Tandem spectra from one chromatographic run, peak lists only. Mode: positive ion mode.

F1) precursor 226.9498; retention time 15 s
M/Z,norm. int. (%)
93.0441,7
95.0596,6
110.0703,100
111.0757,5
112.0491,7
114.0653,16
116.0681,5
129.0971,6
156.0764,16
182.0863,6

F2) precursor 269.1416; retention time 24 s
M/Z,norm. int. (%)
70.0649,11
110.0700,100
111.0724,5
156.0756,6
166.0594,12
178.1320,9
223.1535,6
234.1229,7
251.1490,8
253.0925,9

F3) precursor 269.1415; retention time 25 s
M/Z,norm. int. (%)
70.0652,10
110.0703,100
111.0725,5
138.0642,4
156.0746,8
166.0590,10
178.1321,7
234.1217,5
251.1483,7
253.0922,9

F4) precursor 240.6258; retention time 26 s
M/Z,norm. int. (%)
84.0801,47
103.0526,42
104.0577,5
110.0708,5
119.0739,6
120.0791,100
121.0831,8
129.1008,61
130.0841,4
139.0832,4

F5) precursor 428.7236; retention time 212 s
M/Z,norm. int. (%)
127.0852,33
130.0482,20
141.1021,20
148.0591,40
155.0797,78
169.0961,15
186.1229,49
256.1288,21
284.1226,100
397.2100,21

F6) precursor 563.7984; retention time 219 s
M/Z,norm. int. (%)
104.0527,10
185.0898,20
197.1256,13
215.1379,25
229.1529,100
263.1375,35
337.1556,11
360.1938,13
554.7905,10
563.7973,11

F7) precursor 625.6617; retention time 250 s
M/Z,norm. int. (%)
393.9703,6
413.9752,4
455.9856,4
477.9862,7
540.0052,14
541.0103,8
558.0162,5
622.0294,100
623.0322,78
624.0318,13

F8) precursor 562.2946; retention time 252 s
M/Z,norm. int. (%)
70.0652,13
120.0796,27
169.1316,13
217.1321,15
226.1538,31
263.1374,100
264.1410,17
326.1703,14
373.2233,14
536.2861,28

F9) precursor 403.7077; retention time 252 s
M/Z,norm. int. (%)
70.0654,16
120.0796,100
121.0826,10
141.1021,15
169.0966,24
217.1326,29
219.1482,51
220.1512,8
245.1125,43
247.1433,29

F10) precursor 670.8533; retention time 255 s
M/Z,norm. int. (%)
136.0743,20
173.1279,62
201.1215,100
217.1306,25
245.1281,17
270.1177,34
300.1902,51
337.2231,16
634.3314,68
635.3336,26

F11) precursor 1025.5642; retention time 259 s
M/Z,norm. int. (%)
455.2657,13
583.3242,30
584.3257,11
653.4009,8
781.4614,43
782.4617,20
827.4285,100
828.4336,45
829.4326,13
1025.5691,49

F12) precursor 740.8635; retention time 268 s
M/Z,norm. int. (%)
166.0840,10
185.0911,15
217.1313,26
226.1542,23
233.0937,24
245.1271,12
261.0878,9
263.1377,100
264.1408,16
714.3806,9

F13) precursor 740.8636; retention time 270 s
M/Z,norm. int. (%)
70.0653,11
185.0902,15
217.1340,24
226.1529,26
233.0921,21
245.1270,13
263.1377,100
264.1398,18
326.1714,11
714.3840,13

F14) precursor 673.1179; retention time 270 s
M/Z,norm. int. (%)
133.0590,6
136.0740,5
217.1292,6
245.1232,6
342.1806,8
360.1877,9
376.2232,21
473.2762,100
474.2806,39
475.2792,7

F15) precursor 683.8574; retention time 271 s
M/Z,norm. int. (%)
120.0798,61
217.1329,34
219.1469,100
227.1007,34
245.1277,25
247.1427,71
318.1802,19
326.1688,18
480.2437,16
525.2708,19

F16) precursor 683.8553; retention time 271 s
M/Z,norm. int. (%)
120.0795,73
129.1010,24
217.1324,34
219.1478,100
227.1014,41
245.1275,30
247.1419,62
326.1695,28
333.1777,21
560.7881,18

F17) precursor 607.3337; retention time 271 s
M/Z,norm. int. (%)
136.0729,16
155.0801,12
183.1488,13
185.1628,18
213.0860,15
213.1591,20
217.1316,13
230.1119,100
337.2223,34
365.2190,21

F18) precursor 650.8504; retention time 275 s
M/Z,norm. int. (%)
155.0788,13
173.1263,19
201.1225,41
213.0845,13
230.1121,100
245.1263,14
300.1908,23
337.2220,33
365.2166,19
594.3251,13

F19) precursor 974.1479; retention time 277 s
M/Z,norm. int. (%)
167.0316,14
204.0842,18
245.1107,100
246.1127,15
274.0897,84
275.0938,17
292.0992,45
583.3190,40
584.3215,18
827.4297,30

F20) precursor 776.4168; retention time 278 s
M/Z,norm. int. (%)
197.1249,12
230.1097,49
245.1091,100
246.1120,13
296.1917,19
331.1574,14
455.2590,13
583.3165,36
584.3187,13
725.4109,22

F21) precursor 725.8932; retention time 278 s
M/Z,norm. int. (%)
197.1253,9
245.1094,100
246.1129,12
296.1921,14
342.1769,10
455.2619,10
525.2981,9
583.3183,33
584.3199,12
624.3658,18

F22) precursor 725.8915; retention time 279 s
M/Z,norm. int. (%)
197.1238,18
230.1098,13
245.1089,100
246.1127,18
296.1937,15
355.1544,13
455.2573,16
473.2700,13
583.3148,32
624.3644,20

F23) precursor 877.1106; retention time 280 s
M/Z,norm. int. (%)
186.0724,14
204.0826,29
245.1088,100
274.0869,55
292.0960,13
342.1780,14
455.2583,12
583.3176,38
584.3197,15
827.4210,20

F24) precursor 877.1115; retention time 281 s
M/Z,norm. int. (%)
186.0721,26
204.0843,25
245.1085,100
274.0874,48
342.1787,16
455.2571,21
583.3129,34
584.3201,17
751.4247,17
827.4312,17

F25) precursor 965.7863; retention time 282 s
M/Z,norm. int. (%)
213.0828,8
226.1119,9
230.1086,100
231.1106,9
360.1868,9
855.4730,6
908.2618,14
908.5098,8
908.7579,7
965.7866,17

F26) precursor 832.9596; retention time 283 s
M/Z,norm. int. (%)
245.1095,100
246.1106,12
296.1912,13
444.2389,12
455.2592,13
583.3185,34
584.3154,16
739.4337,9
827.4224,38
828.4176,18

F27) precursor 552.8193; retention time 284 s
M/Z,norm. int. (%)
86.0950,26
136.0731,100
193.0938,99
221.0878,32
243.1307,17
258.1049,20
271.1726,17
288.1982,23
401.2820,22
514.3661,19

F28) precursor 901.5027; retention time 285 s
M/Z,norm. int. (%)
70.0636,4
133.0602,4
187.1027,11
213.0827,11
215.1005,4
226.1152,7
230.1091,100
231.1133,9
468.2391,6
901.5015,8

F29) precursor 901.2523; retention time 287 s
M/Z,norm. int. (%)
70.0636,3
133.0585,3
187.1062,10
213.0832,5
226.1150,4
230.1101,100
231.1146,13
339.1969,7
468.2478,4
901.2578,7

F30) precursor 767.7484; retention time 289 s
M/Z,norm. int. (%)
129.1007,10
136.0719,7
199.1411,9
226.1189,8
230.1106,26
326.2061,12
342.1815,7
376.2165,7
473.2712,100
474.2774,18

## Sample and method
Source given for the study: food metagenome
Acquired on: maXis
Method: C18 reverse phase UHPLC, maXis Impact HD, ESI positive, LC-MS/MS
Extract: ethanol-water (19:1)
Material: sweet Provolone cheese
Project: GFOP - Food - Italy - Italy plate1
MassIVE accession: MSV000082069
